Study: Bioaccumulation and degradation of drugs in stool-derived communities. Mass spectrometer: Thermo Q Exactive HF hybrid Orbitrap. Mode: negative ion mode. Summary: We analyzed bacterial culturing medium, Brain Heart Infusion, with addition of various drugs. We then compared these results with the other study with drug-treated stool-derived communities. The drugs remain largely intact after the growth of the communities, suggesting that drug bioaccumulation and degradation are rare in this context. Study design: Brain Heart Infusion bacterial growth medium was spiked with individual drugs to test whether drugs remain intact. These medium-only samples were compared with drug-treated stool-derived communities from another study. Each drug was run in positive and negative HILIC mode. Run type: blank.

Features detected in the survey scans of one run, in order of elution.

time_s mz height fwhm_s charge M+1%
174 334.870 3.2e4 4 - -
174 231.955 2.9e4 3 - -
174 68.013 2.5e4 4 - -
174 116.923 2.4e4 7 - -
174 390.902 2.7e4 4 - -
174 163.928 2.2e4 4 - -
174 322.914 7.4e4 4 - -
174 400.857 5.7e4 5 - -
174 305.885 5.5e4 4 - -
174 301.906 3.6e4 3 - -
174 256.921 2.8e4 6 - -
174 332.961 2.5e4 4 - -
175 332.870 1.2e5 4 - -
175 186.865 4.8e4 5 - -
175 152.904 4.7e4 5 - -
175 296.820 4.4e4 4 - -
175 251.989 3.7e4 2 - -
175 406.823 3.4e4 5 - -
175 330.922 2.4e4 3 - -
175 264.882 2.2e5 4 - -
175 254.926 1.5e5 5 - -
175 352.904 9.0e4 3 - -
175 236.887 8.1e4 5 - -
175 111.008 7.2e4 2 - -
175 306.898 4.8e4 3 - -
175 456.846 4.6e4 2 - -
175 384.841 4.6e4 3 - -
175 304.875 4.2e4 4 - -
175 281.872 4.1e4 6 - -
175 310.979 4.0e4 7 - -
175 156.925 3.9e4 7 - -
175 356.846 3.8e4 2 - -
175 254.853 3.7e4 5 - -
175 268.878 3.4e4 5 - -
175 284.842 3.1e4 3 - -
175 374.886 2.8e4 2 - -
175 244.898 2.5e4 5 - -
175 248.910 2.3e4 4 - -
175 176.935 2.5e5 3 - -
175 336.887 2.1e5 2 - -
175 210.962 2.1e5 2 - -
175 284.916 2.0e5 3 - -
175 316.854 1.9e5 3 - -
175 181.947 1.7e5 6 - -
175 154.928 1.2e5 5 - -
175 88.987 1.1e5 7 - -
175 198.917 1.1e5 3 - -
175 294.871 1.1e5 2 - -
175 292.924 9.3e4 2 - -
175 412.883 8.8e4 2 - -
175 237.897 8.6e4 4 - -
175 434.864 8.4e4 2 - -
175 179.892 8.4e4 2 - -
175 138.984 7.3e4 2 - -
175 242.900 6.6e4 4 - -
175 159.965 6.3e4 4 - -
175 178.884 6.3e4 2 - -
175 346.843 6.2e4 2 - -
175 300.932 6.0e4 4 - -
175 197.894 5.7e4 3 - -
175 404.875 4.7e4 2 - -
175 154.904 4.6e4 5 - -
175 368.825 4.5e4 3 - -
175 338.835 4.4e4 3 - -
175 436.813 4.2e4 2 - -
175 174.946 3.8e4 3 - -
175 318.854 3.8e4 3 - -
175 202.997 3.6e4 5 - -
175 296.871 3.5e4 2 - -
175 414.831 3.4e4 2 - -
175 142.974 3.4e4 4 - -
175 173.965 3.2e4 9 - -
175 180.930 2.8e4 6 - -
175 266.905 2.8e4 2 - -
175 274.887 2.7e4 2 - -
175 249.935 2.7e4 5 - -
176 170.991 6.6e4 2 - -
176 190.970 4.5e4 4 - -
176 132.946 4.5e4 4 - -
176 172.910 3.6e4 13 - -
176 208.946 3.6e4 4 - -
176 191.015 3.5e4 3 - -
176 267.010 2.9e4 7 - -
176 171.910 2.6e5 14 - -
176 231.868 3.2e4 5 - -
176 115.003 3.0e4 8 - -
176 185.947 2.7e4 5 - -
176 466.072 2.2e4 2 - -
176 299.016 2.2e4 9 - -
177 398.084 1.4e5 2 - -
177 154.062 1.2e5 4 - -
177 326.079 1.1e5 2 - -
177 376.102 1.1e5 2 - -
177 265.126 6.8e4 2 - -
177 394.066 6.4e4 2 - -
177 280.073 6.3e4 2 - -
177 378.050 5.8e4 2 - -
177 299.101 5.6e4 3 - -
177 277.119 5.2e4 2 - -
177 420.066 4.3e4 2 - -
177 436.082 4.1e4 2 - -
177 474.079 3.8e4 2 - -
177 400.032 3.5e4 2 - -
177 328.079 3.4e4 2 - -
177 151.039 2.2e4 11 - -
177 173.104 1.8e5 3 - -
177 316.123 1.8e5 2 - -
177 247.129 1.4e5 2 - -
177 361.304 1.3e5 2 - -
177 362.876 1.1e5 9 1 39
177 368.095 9.9e4 2 - -
177 111.008 9.9e4 3 - -
177 459.281 9.2e4 2 - -
177 407.310 7.6e4 2 - -
177 181.145 7.1e4 2 - -
177 243.144 6.8e4 2 - -
177 294.141 6.7e4 2 - -
177 116.906 6.2e4 6 - -
177 384.111 5.9e4 2 - -
177 137.119 5.6e4 2 - -
177 357.137 5.6e4 2 - -
177 216.125 5.6e4 2 - -
177 137.024 5.6e4 30 - -
177 96.952 5.3e4 6 - -
177 188.941 5.2e4 4 - -
177 320.066 4.7e4 3 - -
177 163.121 3.8e4 2 - -
177 217.013 2.8e4 6 - -
177 451.274 2.7e4 2 - -
177 140.035 2.7e4 16 - -
177 159.066 2.5e4 12 - -
177 142.943 2.3e4 4 - -
177 351.009 2.1e4 4 - -
178 147.029 2.4e5 3 - -
178 351.050 1.2e5 3 - -
178 179.056 1.1e5 4 - -
178 286.951 1.0e5 2 - -
178 133.013 1.0e5 3 - -
178 116.951 7.7e4 7 - -
178 238.107 5.2e4 2 - -
178 238.126 4.8e4 1 - -
178 223.020 4.6e4 3 - -
178 128.996 4.1e4 24 - -
178 195.051 4.0e4 3 - -
178 103.003 4.0e4 5 - -
178 178.135 3.9e4 2 - -
178 241.092 3.8e4 3 - -
178 208.973 3.5e4 5 - -
178 128.009 3.5e4 3 - -
178 283.106 3.4e4 2 - -
178 123.019 3.3e4 11 - -
178 188.998 3.1e4 15 - -
178 119.053 2.7e4 37 - -
178 80.974 2.6e4 13 - -
178 255.880 2.4e4 2 - -
178 131.046 2.1e4 3 - -
178 340.082 2.6e5 2 1 17
178 221.136 2.2e5 2 - -
178 289.123 1.3e5 2 - -
178 367.066 9.5e4 3 - -
178 407.229 7.9e4 2 - -
178 236.071 7.1e4 2 - -
178 475.217 6.0e4 2 - -
178 253.074 5.3e4 1 - -
178 403.022 4.6e4 2 - -
178 332.059 4.5e4 1 - -
178 461.201 4.3e4 1 - -
178 293.049 3.6e4 2 - -
178 235.953 3.4e4 2 - -
178 145.098 3.4e4 2 - -
178 68.984 3.1e4 25 - -
178 435.053 2.9e4 2 - -
178 373.032 2.6e4 2 - -
178 349.013 2.5e4 6 - -
178 118.040 2.5e4 4 - -
178 98.973 2.5e4 7 - -
178 441.020 2.4e4 2 - -
178 234.158 2.4e4 26 - -
178 186.077 2.4e4 27 - -
178 331.022 2.3e4 4 - -
178 228.124 2.3e4 2 - -
178 419.037 2.2e4 3 - -
178 274.891 2.2e4 5 - -
178 321.018 2.1e4 10 - -
178 409.230 1.2e5 2 - -
178 477.217 6.5e4 2 - -
178 411.225 4.3e4 2 - -
178 357.111 3.8e4 1 - -
178 289.050 3.4e4 2 - -
178 529.189 3.2e4 1 - -
178 333.018 3.1e4 14 - -
178 337.030 3.0e4 5 - -
178 170.045 2.8e4 10 - -
178 405.022 2.6e4 1 - -
178 69.005 2.6e4 26 - -
178 297.083 2.4e4 1 - -
178 165.019 2.2e4 7 - -
179 307.045 3.9e4 3 - -
179 373.010 2.2e4 3 - -
179 139.998 2.1e4 5 - -
